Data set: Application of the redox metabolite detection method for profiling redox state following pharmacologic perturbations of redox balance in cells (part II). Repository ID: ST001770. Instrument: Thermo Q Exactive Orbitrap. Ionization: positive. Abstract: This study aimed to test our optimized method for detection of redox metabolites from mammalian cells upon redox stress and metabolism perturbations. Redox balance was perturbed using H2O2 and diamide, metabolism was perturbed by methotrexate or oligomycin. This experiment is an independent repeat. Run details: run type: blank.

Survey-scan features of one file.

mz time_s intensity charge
280.175 422 4.0e4 -
374.857 422 3.8e4 -
158.118 422 3.8e4 -
157.097 422 3.8e4 -
410.185 422 3.6e4 -
213.123 422 3.4e4 -
138.091 422 3.3e4 -
140.082 422 3.2e4 -
193.002 424 3.9e4 -
221.074 424 3.6e4 -
214.253 424 3.5e4 -
115.075 424 3.3e4 -
212.081 424 2.5e4 -
478.389 426 4.4e4 -
217.107 426 4.0e4 -
178.131 426 3.8e4 -
106.086 426 3.5e4 -
437.345 426 2.9e4 -
288.253 426 2.9e4 -
202.107 426 2.6e4 -
395.999 426 2.4e4 -
169.086 428 4.2e4 -
188.129 428 3.8e4 -
297.242 428 3.5e4 -
109.101 430 3.5e4 -
330.263 430 2.9e4 -
365.207 433 4.4e4 -
262.165 433 2.9e4 -
139.075 435 4.4e4 -
373.069 435 4.0e4 -
153.993 435 4.0e4 -
492.454 435 3.8e4 -
196.126 435 3.7e4 -
273.253 435 3.7e4 -
251.046 435 3.3e4 -
214.180 437 3.6e4 -
206.089 437 3.5e4 -
191.111 437 3.5e4 -
87.044 437 3.2e4 -
546.400 437 2.9e4 -
291.068 437 2.4e4 -
140.971 439 4.2e4 -
236.113 439 3.4e4 -
218.139 439 3.4e4 -
141.051 439 3.2e4 -
140.126 439 2.7e4 -
416.373 441 4.2e4 -
492.404 441 3.8e4 -
278.269 441 3.7e4 -
371.315 441 3.6e4 -
463.147 441 3.5e4 -
213.148 441 3.3e4 -
183.138 441 3.2e4 -
130.086 441 3.0e4 -
250.891 441 3.0e4 -
121.966 441 2.9e4 -
290.269 441 2.9e4 -
502.374 443 3.9e4 -
123.080 443 3.5e4 -
341.270 443 3.1e4 -
215.077 443 2.8e4 -
342.300 443 2.6e4 -
275.091 443 2.5e4 -
526.431 446 4.2e4 -
158.081 446 3.8e4 -
165.091 446 3.1e4 -
471.105 448 4.4e4 -
135.080 448 4.0e4 -
168.069 448 3.7e4 -
200.128 448 3.6e4 -
187.097 448 3.3e4 -
118.069 448 3.2e4 -
293.174 448 3.0e4 -
201.160 448 3.0e4 -
115.075 448 2.8e4 -
374.857 450 4.2e4 -
270.148 450 3.8e4 -
226.904 450 2.9e4 -
445.165 450 2.6e4 -
286.212 452 4.2e4 -
195.138 452 4.1e4 -
107.070 452 4.0e4 -
141.139 452 3.4e4 -
185.165 452 3.0e4 -
211.097 452 2.6e4 -
308.206 452 2.1e4 -
358.295 454 4.2e4 -
153.051 454 4.2e4 -
237.170 454 4.0e4 -
171.100 454 3.9e4 -
277.179 454 3.8e4 -
273.253 454 3.7e4 -
250.892 454 3.4e4 -
292.908 457 4.4e4 -
186.185 457 3.7e4 -
121.966 457 2.9e4 -
550.217 457 2.7e4 -
207.174 457 2.5e4 -
124.041 459 2.8e4 -
198.185 461 3.8e4 -
206.067 461 3.4e4 -
225.185 461 3.3e4 -
209.190 461 3.0e4 -
126.091 461 3.0e4 -
294.206 461 2.7e4 -
471.105 463 3.9e4 -
371.315 463 3.8e4 -
221.074 463 3.7e4 -
176.989 463 3.4e4 -
185.165 463 2.8e4 -
400.305 463 2.6e4 -
157.086 463 2.5e4 -
193.122 463 2.3e4 -
394.352 465 4.2e4 -
157.097 465 4.2e4 -
127.075 465 4.1e4 -
160.097 465 4.0e4 -
159.149 468 4.0e4 -
212.143 468 3.6e4 -
392.287 468 3.5e4 -
130.086 468 3.3e4 -
140.107 468 3.3e4 -
279.180 468 3.3e4 -
112.087 470 3.3e4 -
121.101 470 3.1e4 -
178.131 472 3.8e4 -
241.216 472 3.5e4 -
352.321 474 3.5e4 -
183.138 474 3.4e4 -
353.266 474 2.7e4 -
187.181 474 2.7e4 -
180.102 476 4.1e4 -
290.269 476 3.9e4 -
341.270 476 3.9e4 -
88.112 476 3.7e4 -
138.091 476 3.3e4 -
158.081 476 3.2e4 -
561.473 476 3.0e4 -
200.201 476 3.0e4 -
550.217 476 2.9e4 -
263.146 476 2.7e4 -
237.170 478 4.4e4 -
212.143 478 4.2e4 -
663.453 478 4.0e4 -
471.105 478 3.9e4 -
322.295 478 3.9e4 -
171.100 478 3.8e4 -
115.075 478 3.8e4 -
492.454 478 3.8e4 -
272.258 478 3.7e4 -
211.097 478 3.5e4 -
160.097 478 3.4e4 -
115.095 478 3.4e4 -
185.165 478 3.4e4 -
223.169 478 3.2e4 -
124.041 478 3.0e4 -
231.159 478 3.0e4 -
167.034 478 2.6e4 -
344.315 481 4.1e4 -
218.139 481 3.7e4 -
283.175 481 3.6e4 -
463.147 481 3.4e4 -
429.278 481 3.3e4 -
249.206 481 3.0e4 -
146.081 481 2.8e4 -
251.200 481 2.8e4 -
275.091 483 3.4e4 -
228.123 487 3.3e4 -
232.169 487 2.9e4 -
112.087 487 2.8e4 -
229.199 487 2.7e4 -
151.087 487 2.3e4 -
612.181 489 4.3e4 -
333.334 489 4.3e4 -
217.107 489 4.3e4 -
252.025 489 4.2e4 -
286.212 489 3.8e4 -
157.170 489 3.3e4 -
832.238 489 3.2e4 -
176.989 489 3.2e4 -
115.964 489 3.1e4 -
373.069 489 3.0e4 -
197.017 489 2.5e4 -
177.149 492 4.2e4 -
371.315 492 3.6e4 -
241.216 492 3.2e4 -
183.138 492 3.1e4 -
446.347 492 2.6e4 -
140.082 492 2.6e4 -
432.387 494 4.1e4 -
157.097 494 3.9e4 -
188.129 494 3.9e4 -
278.269 494 3.7e4 -
289.273 494 3.6e4 -
165.091 494 3.3e4 -
111.055 494 3.3e4 -
582.273 494 3.3e4 -
352.320 494 3.2e4 -
123.055 494 2.8e4 -
308.206 495 1.0e4 -
128.071 496 3.5e4 -
127.075 496 3.4e4 -
236.113 496 3.4e4 -
178.131 496 3.4e4 -
135.080 496 3.1e4 -
280.175 498 3.8e4 -
463.147 498 3.5e4 -
198.113 498 3.2e4 -
182.190 498 2.9e4 -
226.097 500 4.4e4 -
168.069 500 4.1e4 -
405.299 500 3.7e4 -
262.165 500 3.1e4 -
202.144 500 3.1e4 -
154.948 500 3.0e4 -
332.279 500 2.9e4 -
371.315 502 4.4e4 -
223.064 502 4.4e4 -
415.042 502 4.3e4 -
185.165 502 4.0e4 -
168.123 502 3.9e4 -
297.242 502 3.8e4 -
193.159 502 3.7e4 -
169.086 502 3.5e4 -
394.352 502 3.5e4 -
187.097 502 3.4e4 -
138.091 502 3.2e4 -
195.974 502 2.8e4 -
157.170 502 2.8e4 -
550.217 502 2.5e4 -
198.185 505 3.6e4 -
200.165 505 3.5e4 -
270.217 505 3.5e4 -
200.201 505 2.9e4 -
178.036 505 2.5e4 -
153.127 507 3.9e4 -
116.107 507 3.8e4 -
356.006 507 3.3e4 -
298.922 507 3.3e4 -
308.279 508 2.0e4 -
215.094 509 4.1e4 -
322.295 509 4.1e4 -
125.038 509 3.8e4 -
262.144 509 3.7e4 -
275.091 509 3.5e4 -
211.096 509 3.1e4 -
252.003 509 2.9e4 -
224.164 511 4.1e4 -
291.068 511 3.9e4 -
124.041 511 3.8e4 -
123.080 511 3.5e4 -
272.258 511 3.5e4 -
137.096 511 3.0e4 -
223.169 511 2.6e4 -
232.169 513 3.6e4 -
449.366 513 3.5e4 -
236.113 513 3.5e4 -
127.075 513 3.3e4 -
375.066 513 3.2e4 -
222.112 513 3.1e4 -
153.051 516 4.4e4 -
482.405 516 4.2e4 -
136.112 516 4.1e4 -
212.143 516 4.0e4 -
195.138 516 4.0e4 -
477.152 516 3.8e4 -
145.035 516 3.6e4 -
142.134 516 3.5e4 -
157.170 516 3.5e4 -
429.278 516 3.1e4 -
209.190 516 2.8e4 -
267.172 518 3.9e4 -
365.207 518 3.5e4 -
194.154 518 2.9e4 -
451.302 518 2.9e4 -
432.387 520 4.4e4 -
225.196 520 4.0e4 -
200.165 520 3.7e4 -
206.089 520 3.6e4 -
336.105 520 3.2e4 -
130.086 520 2.9e4 -
138.091 520 2.9e4 -
185.154 522 4.0e4 -
139.075 522 3.9e4 -
179.064 522 3.8e4 -
157.097 522 3.7e4 -
240.180 522 3.7e4 -
160.097 522 3.4e4 -
291.640 522 3.1e4 -
388.254 522 3.0e4 -
474.379 522 2.9e4 -
126.091 522 2.8e4 -
216.160 522 2.2e4 -
198.112 524 3.6e4 -
186.149 524 3.5e4 -
226.904 524 3.2e4 -
147.092 524 3.2e4 -
198.185 524 3.1e4 -
188.942 524 2.6e4 -
74.060 527 4.2e4 -
289.273 527 3.5e4 -
123.055 527 3.3e4 -
283.175 527 3.0e4 -
261.946 527 2.7e4 -
256.059 529 3.2e4 -
300.904 529 2.4e4 -
169.086 531 4.0e4 -
340.882 531 3.8e4 -
136.112 531 3.8e4 -
183.138 531 3.5e4 -
332.279 531 3.2e4 -
285.181 531 2.9e4 -
291.068 531 2.8e4 -
374.857 533 4.3e4 -
204.087 533 2.9e4 -
290.034 535 4.1e4 -
168.123 535 4.0e4 -
415.042 535 3.9e4 -
232.169 535 3.7e4 -
214.180 535 3.7e4 -
188.129 535 3.7e4 -
322.295 535 3.5e4 -
228.123 535 3.4e4 -
449.366 535 3.4e4 -
252.144 535 3.2e4 -
156.102 535 3.0e4 -
115.095 535 2.8e4 -
219.983 535 2.6e4 -
478.389 535 2.2e4 -
272.972 537 4.1e4 -
463.147 537 4.1e4 -
274.057 537 3.7e4 -
526.431 537 3.5e4 -
249.206 537 3.4e4 -
274.944 537 3.3e4 -
203.007 537 3.1e4 -
198.149 537 3.0e4 -
223.096 537 2.8e4 -
663.453 537 2.7e4 -
432.237 537 2.5e4 -
121.101 537 2.3e4 -
298.922 540 4.1e4 -
275.091 540 4.0e4 -
198.113 540 3.9e4 -
111.117 540 2.8e4 -
187.945 542 3.4e4 -
118.069 542 2.8e4 -
178.036 542 2.6e4 -
277.180 544 3.8e4 -
342.300 544 2.3e4 -
365.207 546 3.7e4 -
135.080 546 3.4e4 -
219.983 546 3.3e4 -
432.387 546 3.2e4 -
130.933 546 2.6e4 -
157.086 546 2.4e4 -
308.279 546 1.9e4 -
153.051 548 4.4e4 -
176.989 548 4.1e4 -
212.143 548 3.5e4 -
286.212 548 3.4e4 -
180.102 548 3.3e4 -
449.367 548 3.3e4 -
251.070 548 3.3e4 -
279.180 548 3.2e4 -
272.258 548 3.0e4 -
209.190 548 2.9e4 -
188.092 548 2.8e4 -
180.159 548 2.2e4 -
157.097 551 4.1e4 -
188.942 551 3.7e4 -
415.042 551 3.5e4 -
187.945 551 3.5e4 -
252.003 551 2.9e4 -
123.080 551 2.8e4 -
294.227 553 4.0e4 -
261.946 553 3.9e4 -
360.362 553 3.7e4 -
358.295 553 3.6e4 -
157.170 553 3.6e4 -
251.046 553 3.6e4 -
165.091 553 3.5e4 -
332.162 553 3.3e4 -
273.960 553 2.4e4 -
416.373 555 4.2e4 -
492.405 555 3.3e4 -
160.097 555 3.3e4 -
222.112 555 2.9e4 -
215.164 555 2.8e4 -
145.986 555 2.4e4 -
226.097 557 4.3e4 -
612.182 557 4.2e4 -
278.269 557 4.1e4 -
663.453 557 3.9e4 -
195.138 557 3.8e4 -
304.175 557 3.6e4 -
112.087 557 3.5e4 -
340.882 557 3.4e4 -
336.105 557 3.0e4 -
196.126 557 2.6e4 -
